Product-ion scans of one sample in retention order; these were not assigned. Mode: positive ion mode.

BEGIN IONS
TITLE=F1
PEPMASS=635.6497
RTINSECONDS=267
87.043 315
89.058 804
102.066 481
124.080 510
133.084 999
146.092 422
155.098 255
168.107 248
177.109 657
188.103 246
END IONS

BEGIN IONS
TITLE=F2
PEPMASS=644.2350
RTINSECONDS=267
80.054 371
87.041 220
89.058 806
102.066 297
124.079 429
133.084 999
146.094 365
168.105 267
177.110 876
232.126 203
END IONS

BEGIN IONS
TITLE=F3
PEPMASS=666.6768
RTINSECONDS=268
80.053 177
89.059 999
102.066 228
124.080 316
133.084 896
144.077 190
146.090 194
177.110 305
199.121 205
221.133 241
END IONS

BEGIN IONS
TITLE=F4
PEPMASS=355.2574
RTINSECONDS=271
119.083 52
121.099 52
145.099 58
211.146 58
213.161 63
225.154 59
239.179 50
262.185 52
319.106 45
355.258 999
END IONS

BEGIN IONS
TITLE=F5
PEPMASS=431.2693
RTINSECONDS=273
129.099 55
268.082 63
299.151 55
310.121 61
331.707 81
355.262 75
390.673 61
413.155 66
429.213 82
431.271 999
END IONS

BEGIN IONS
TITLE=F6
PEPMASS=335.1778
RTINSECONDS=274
116.065 177
119.016 227
134.010 213
157.070 184
159.010 234
175.021 191
315.153 213
331.166 177
331.208 234
335.178 999
END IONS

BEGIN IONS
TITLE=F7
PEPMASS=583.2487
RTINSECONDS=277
89.058 458
124.080 164
133.083 569
144.073 179
146.093 235
177.110 291
191.033 148
297.117 748
490.680 152
583.245 999
END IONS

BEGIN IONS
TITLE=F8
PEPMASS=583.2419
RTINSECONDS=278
87.042 124
89.057 216
124.076 129
133.088 249
146.093 118
177.109 120
188.103 107
297.118 461
298.125 94
583.246 999
END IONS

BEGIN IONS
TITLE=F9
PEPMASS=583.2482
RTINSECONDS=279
89.058 292
99.985 83
102.064 91
124.077 84
133.083 114
177.107 210
221.131 145
297.122 328
298.124 106
583.242 999
END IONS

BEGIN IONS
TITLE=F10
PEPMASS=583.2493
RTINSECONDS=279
80.052 146
89.056 180
102.065 157
133.084 299
144.073 99
146.093 162
297.118 373
298.118 121
299.136 112
583.245 999
END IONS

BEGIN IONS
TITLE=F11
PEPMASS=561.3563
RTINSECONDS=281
133.084 282
190.118 124
254.136 137
438.791 114
457.234 114
467.517 114
483.855 117
493.034 144
498.378 144
561.348 999
END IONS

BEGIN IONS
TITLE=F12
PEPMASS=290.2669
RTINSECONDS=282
121.031 234
155.972 243
164.981 225
201.001 225
203.057 234
203.088 234
208.883 225
219.070 270
242.248 999
260.213 234
END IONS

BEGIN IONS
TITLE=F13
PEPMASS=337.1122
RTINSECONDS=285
107.966 703
233.099 462
247.141 481
275.987 592
291.996 592
303.171 629
309.964 481
322.776 759
324.120 537
330.912 999
END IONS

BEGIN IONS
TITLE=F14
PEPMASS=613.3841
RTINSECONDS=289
123.011 117
178.117 124
188.103 224
201.161 194
235.878 124
365.315 468
382.301 134
383.326 999
384.330 124
401.339 281
END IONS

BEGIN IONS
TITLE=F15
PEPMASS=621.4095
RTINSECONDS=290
245.934 125
246.922 121
267.942 128
287.943 123
289.942 134
331.950 166
393.969 126
540.000 383
558.007 166
621.409 999
END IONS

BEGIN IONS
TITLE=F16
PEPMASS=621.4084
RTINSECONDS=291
245.933 83
290.924 69
393.971 63
413.969 69
455.976 60
475.982 62
477.983 74
539.996 133
558.006 62
621.411 999
END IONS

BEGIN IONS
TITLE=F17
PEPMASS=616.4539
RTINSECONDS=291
89.058 856
127.115 520
133.085 999
245.937 530
246.914 591
247.923 632
349.956 479
383.319 642
536.372 520
558.005 693
END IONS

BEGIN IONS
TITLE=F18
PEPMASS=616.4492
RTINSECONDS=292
124.080 554
144.078 613
177.112 583
212.921 564
245.936 643
246.916 682
288.922 504
351.954 999
475.987 504
539.988 761
END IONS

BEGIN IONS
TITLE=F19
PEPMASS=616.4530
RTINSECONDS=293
89.058 999
153.970 415
210.916 423
247.935 561
287.945 615
293.228 423
311.939 369
393.963 776
539.984 453
593.276 500
END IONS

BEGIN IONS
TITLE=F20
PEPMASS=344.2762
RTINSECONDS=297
85.025 232
125.113 41
163.073 102
177.054 41
179.141 44
254.869 44
280.046 44
285.171 50
285.204 154
344.275 999
END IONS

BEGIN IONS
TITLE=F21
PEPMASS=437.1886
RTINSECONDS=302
152.984 103
231.993 134
255.052 97
263.226 94
325.107 100
348.958 106
399.773 91
405.891 100
411.258 115
437.187 999
END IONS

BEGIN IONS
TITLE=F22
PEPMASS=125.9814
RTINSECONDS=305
84.958 999
85.962 78
102.968 253
108.026 60
115.962 51
120.978 66
121.966 60
END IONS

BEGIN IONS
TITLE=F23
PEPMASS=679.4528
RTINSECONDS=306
89.057 182
188.105 142
325.121 135
365.130 149
480.072 128
633.442 128
635.568 118
677.278 155
677.421 125
679.455 999
END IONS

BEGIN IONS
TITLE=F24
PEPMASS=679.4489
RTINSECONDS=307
89.059 61
195.051 44
205.099 44
272.815 41
338.037 41
351.664 44
619.596 42
622.439 41
651.828 44
679.449 999
END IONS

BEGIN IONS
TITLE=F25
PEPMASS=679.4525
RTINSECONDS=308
86.096 21
97.069 22
133.086 21
168.109 28
265.149 29
275.804 22
349.685 21
601.968 21
677.531 26
679.449 999
END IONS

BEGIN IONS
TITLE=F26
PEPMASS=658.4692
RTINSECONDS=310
89.058 71
115.077 92
117.090 999
135.078 98
175.132 850
176.133 110
233.170 243
291.205 165
305.115 96
349.253 79
END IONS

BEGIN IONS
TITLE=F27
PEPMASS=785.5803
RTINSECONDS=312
161.130 39
195.137 28
201.163 36
275.196 41
339.263 32
357.275 999
358.278 289
359.283 38
375.282 169
376.285 35
END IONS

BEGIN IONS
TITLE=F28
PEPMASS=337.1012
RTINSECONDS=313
125.089 51
189.122 80
193.022 46
248.974 51
312.912 52
315.102 48
320.695 70
331.207 91
335.094 48
337.102 999
END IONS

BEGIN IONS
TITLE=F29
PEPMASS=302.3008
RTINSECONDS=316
85.031 98
123.116 89
240.237 105
243.086 98
249.929 95
251.033 82
282.125 82
284.283 184
296.930 70
302.302 999
END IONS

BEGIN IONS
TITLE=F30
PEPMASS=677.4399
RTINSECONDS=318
102.062 104
125.071 110
237.012 104
337.101 207
549.188 91
577.278 100
610.066 97
652.569 122
653.071 100
677.438 999
END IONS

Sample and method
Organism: Homo sapiens
MS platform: impact
Material: feces
Method: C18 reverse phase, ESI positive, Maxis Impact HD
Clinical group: healthy
Time: day 2
Extract: ethanol-water (9:1)
Study: Malawi Legume Study
